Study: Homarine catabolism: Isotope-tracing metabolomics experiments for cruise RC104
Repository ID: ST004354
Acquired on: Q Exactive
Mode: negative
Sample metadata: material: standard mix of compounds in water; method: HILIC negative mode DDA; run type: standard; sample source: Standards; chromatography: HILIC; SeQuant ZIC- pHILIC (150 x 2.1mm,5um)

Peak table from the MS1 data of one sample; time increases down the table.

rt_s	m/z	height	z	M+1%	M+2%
399	132.8667	2.2e4	-	-	-
401	105.9882	5.3e4	-	-	-
401	204.9125	3.0e4	-	-	-
401	132.0192	1.7e4	-	-	-
401	273.9168	1.6e4	-	-	-
403	164.0708	2.9e4	-	-	-
403	76.9868	1.9e4	-	-	-
403	183.0670	1.6e4	-	-	-
403	162.0776	1.6e4	-	-	-
403	265.1572	1.5e4	-	-	-
403	125.8987	1.3e4	-	-	-
404	188.9386	5.1e4	-	-	-
404	140.9645	4.7e4	-	-	-
405	294.9033	1.5e4	-	-	-
405	212.0255	1.4e4	-	-	-
407	121.0283	2.6e4	-	-	-
407	212.1232	1.6e4	-	-	-
407	207.9444	1.6e4	-	-	-
407	61.0039	1.6e4	-	-	-
407	236.1245	1.2e4	-	-	-
407	176.8164	1.1e4	-	-	-
408	437.0864	2.0e4	-	-	-
408	117.0909	1.1e4	-	-	-
408	250.0364	1.1e4	-	-	-
409	302.9698	1.8e4	-	-	-
409	194.9390	1.7e4	-	-	-
409	87.0187	1.4e4	-	-	-
409	273.0761	1.2e4	-	-	-
411	211.9121	3.0e4	-	-	-
412	142.0499	5.5e4	-	-	-
412	144.0655	1.4e4	-	-	-
412	258.9209	1.3e4	-	-	-
412	324.0748	1.2e4	-	-	-
412	170.0814	1.1e4	-	-	-
413	262.9772	2.4e4	-	-	-
413	129.0546	1.6e4	-	-	-
413	138.0298	1.2e4	-	-	-
414	293.0516	3.1e4	-	-	-
414	121.0283	2.7e4	-	-	-
414	254.9960	2.0e4	-	-	-
